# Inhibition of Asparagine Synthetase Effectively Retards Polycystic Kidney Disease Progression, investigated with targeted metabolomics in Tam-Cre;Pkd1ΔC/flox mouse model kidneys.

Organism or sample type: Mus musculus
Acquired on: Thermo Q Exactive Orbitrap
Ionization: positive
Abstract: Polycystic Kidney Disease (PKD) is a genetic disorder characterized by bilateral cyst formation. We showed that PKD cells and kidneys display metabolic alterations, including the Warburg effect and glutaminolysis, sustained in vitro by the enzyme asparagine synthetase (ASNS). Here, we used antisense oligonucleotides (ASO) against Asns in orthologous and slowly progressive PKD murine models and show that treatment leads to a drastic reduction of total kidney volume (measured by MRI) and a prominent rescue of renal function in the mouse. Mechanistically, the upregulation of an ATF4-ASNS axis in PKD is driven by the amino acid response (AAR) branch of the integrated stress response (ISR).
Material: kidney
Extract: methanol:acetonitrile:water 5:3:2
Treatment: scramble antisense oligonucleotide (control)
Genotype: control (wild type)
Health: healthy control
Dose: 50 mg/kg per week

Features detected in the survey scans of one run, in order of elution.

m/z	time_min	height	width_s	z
844.779	0.63	3.4e5	1	-
632.830	0.63	3.3e5	1	-
912.767	0.63	3.2e5	1	-
954.748	0.63	3.2e5	1	-
904.780	0.63	3.2e5	1	-
328.885	0.63	3.1e5	1	-
698.772	0.63	3.0e5	1	-
209.128	0.63	2.7e5	1	-
357.250	0.63	2.6e5	1	-
192.910	0.63	2.5e5	1	-
507.006	0.63	2.3e5	1	-
930.787	0.63	2.3e5	1	-
267.127	0.63	2.3e5	2	-
266.109	0.63	2.3e5	1	-
84.911	0.63	2.2e5	2	-
276.871	0.63	2.2e5	1	-
176.936	0.63	2.1e5	2	-
752.784	0.63	1.9e5	1	-
133.561	0.63	1.9e5	4	-
365.193	0.63	1.7e5	3	-
108.949	0.63	1.3e5	1	-
714.903	0.63	1.2e5	1	-
158.092	0.63	1.1e5	3	-
302.244	0.64	5.3e5	1	-
122.081	0.64	1.9e5	2	-
179.128	0.64	1.8e5	1	-
139.048	0.64	9.9e4	2	-
193.131	0.64	9.9e4	2	-
181.083	0.64	8.7e4	2	-
228.037	0.64	1.5e6	1	-
191.040	0.64	1.2e6	1	-
106.086	0.64	6.5e5	1	-
219.026	0.64	4.0e5	2	-
150.112	0.64	3.5e5	1	-
74.096	0.64	3.4e5	2	-
98.058	0.65	1.5e6	1	-
185.960	0.65	1.4e6	1	-
164.008	0.65	1.3e6	1	-
353.052	0.65	1.0e6	1	-
155.043	0.65	9.1e5	1	-
225.123	0.65	8.2e5	1	-
185.032	0.65	8.1e5	1	-
273.119	0.65	5.2e5	1	-
192.024	0.65	4.3e5	2	-
219.134	0.65	4.1e5	2	-
200.068	0.65	3.2e5	1	-
255.134	0.65	3.0e5	1	-
254.019	0.65	2.7e5	1	-
224.027	0.65	2.3e5	1	-
319.161	0.65	2.0e5	3	-
118.061	0.65	1.7e6	1	-
216.063	0.65	1.7e6	1	-
367.139	0.65	1.5e6	1	-
198.085	0.65	1.4e6	1	-
163.978	0.65	1.4e6	1	-
306.161	0.65	1.2e6	1	-
398.033	0.65	1.0e6	1	-
405.107	0.65	9.4e5	1	-
310.057	0.65	8.6e5	1	-
291.130	0.65	8.2e5	1	-
689.211	0.65	8.0e5	1	-
247.140	0.65	6.8e5	1	-
214.059	0.65	6.7e5	1	-
325.161	0.65	6.0e5	1	-
259.140	0.65	5.9e5	1	-
115.087	0.65	4.7e5	1	-
136.048	0.65	4.7e5	1	-
150.000	0.65	4.3e5	1	-
272.172	0.65	4.3e5	1	-
305.134	0.65	4.0e5	1	-
88.039	0.65	3.9e5	1	-
152.022	0.65	3.7e5	1	-
381.079	0.65	3.3e5	4	-
220.968	0.65	3.1e5	1	-
152.032	0.65	3.1e5	1	-
439.142	0.65	3.0e5	1	-
449.077	0.65	3.0e5	1	-
276.156	0.65	2.9e5	1	-
112.051	0.65	2.8e5	1	-
270.101	0.65	2.7e5	1	-
489.115	0.65	2.6e5	1	-
323.145	0.65	2.6e5	1	-
241.031	0.65	2.6e5	2	-
429.091	0.65	2.0e5	1	-
262.140	0.65	1.9e5	3	-
282.118	0.65	1.8e5	1	-
435.071	0.65	1.7e5	1	-
389.132	0.65	1.4e5	1	-
159.969	0.65	1.1e5	1	-
115.070	0.66	1.8e6	1	-
142.026	0.66	1.7e6	1	-
178.071	0.66	1.7e6	1	-
191.066	0.66	1.6e6	1	-
84.045	0.66	1.3e6	1	-
251.037	0.66	1.1e6	1	-
205.068	0.66	9.4e5	1	-
110.027	0.66	8.9e5	1	-
205.118	0.66	8.3e5	1	-
157.061	0.66	8.0e5	1	-
284.080	0.66	7.0e5	1	-
121.069	0.66	6.0e5	1	-
215.070	0.66	5.8e5	1	-
221.077	0.66	5.2e5	1	-
187.071	0.66	5.1e5	3	-
266.123	0.66	4.8e5	1	-
195.003	0.66	4.6e5	1	-
252.108	0.66	3.8e5	1	-
173.056	0.66	3.7e5	1	-
263.074	0.66	3.6e5	1	-
170.042	0.66	3.6e5	1	-
152.141	0.66	3.4e5	1	-
262.103	0.66	3.4e5	1	-
309.129	0.66	3.1e5	1	-
164.092	0.66	3.1e5	1	-
379.121	0.66	2.9e5	1	-
490.177	0.66	2.9e5	1	-
248.088	0.66	2.5e5	1	-
198.053	0.66	2.2e5	1	-
213.048	0.66	2.0e5	1	-
158.056	0.66	1.9e5	1	-
113.071	0.66	1.6e5	1	-
87.044	0.66	1.4e5	1	-
297.082	0.66	1.3e5	1	-
255.232	0.66	1.1e5	1	-
176.067	0.66	1.7e6	1	-
219.048	0.66	1.7e6	1	-
288.075	0.66	9.9e5	2	-
74.060	0.66	7.2e5	2	-
191.103	0.66	4.3e5	1	-
145.050	0.66	3.6e5	2	-
428.176	0.66	2.6e5	1	-
254.069	0.66	2.2e5	1	-
170.096	0.66	1.6e5	1	-
98.984	0.66	1.5e6	1	-
129.066	0.66	9.1e5	1	-
290.087	0.66	8.2e5	2	-
231.145	0.66	6.3e5	1	-
246.145	0.66	5.9e5	2	-
173.021	0.66	5.9e5	1	-
121.065	0.66	4.4e5	2	-
235.092	0.66	3.6e5	1	-
276.119	0.66	3.5e5	2	-
324.059	0.66	2.7e5	1	-
249.072	0.66	1.8e5	1	-
546.203	0.66	1.3e5	1	-
361.222	0.66	1.2e5	1	-
527.158	0.67	1.5e6	2	-
198.087	0.67	1.4e6	1	-
365.105	0.67	1.1e6	2	-
212.043	0.67	1.1e6	1	-
146.118	0.67	1.0e6	2	-
269.124	0.67	7.0e5	1	-
220.082	0.67	3.4e5	2	-
384.150	0.67	2.4e5	1	-
122.027	0.67	2.1e5	3	-
124.039	0.67	7.9e4	1	-
176.165	0.67	1.9e6	1	-
175.108	0.67	1.7e6	2	-
310.113	0.67	1.0e6	1	-
268.085	0.67	9.7e5	2	-
263.171	0.67	8.8e5	1	-
260.197	0.67	5.5e5	2	-
332.096	0.67	5.4e5	2	-
292.103	0.67	4.5e5	1	-
274.092	0.67	3.9e5	2	-
190.144	0.67	3.8e5	2	-
249.108	0.67	2.3e5	1	-
244.093	0.67	2.1e5	2	-
222.097	0.68	3.7e5	2	-
292.114	0.68	2.5e5	1	-
190.118	0.68	1.6e6	1	-
192.159	0.68	1.6e6	1	-
247.129	0.68	1.5e6	1	-
187.108	0.68	1.5e6	1	-
285.101	0.68	1.4e6	1	-
134.027	0.68	1.4e6	1	-
174.087	0.68	1.4e6	1	-
219.134	0.68	1.3e6	1	-
262.165	0.68	1.2e6	1	-
353.134	0.68	1.2e6	1	-
311.160	0.68	1.2e6	1	-
217.118	0.68	1.2e6	1	-
158.154	0.68	1.1e6	1	-
217.129	0.68	1.1e6	1	-
102.091	0.68	1.0e6	1	-
298.114	0.68	9.4e5	1	-
102.128	0.68	9.2e5	1	-
233.149	0.68	8.7e5	1	-
245.161	0.68	8.6e5	1	-
255.134	0.68	8.6e5	1	-
367.150	0.68	8.0e5	1	-
290.134	0.68	7.7e5	1	-
226.082	0.68	7.3e5	1	-
344.134	0.68	7.3e5	1	-
245.149	0.68	7.3e5	1	-
301.150	0.68	7.2e5	1	-
205.082	0.68	6.9e5	2	-
230.125	0.68	6.9e5	1	-
220.129	0.68	6.7e5	1	-
288.203	0.68	6.4e5	1	-
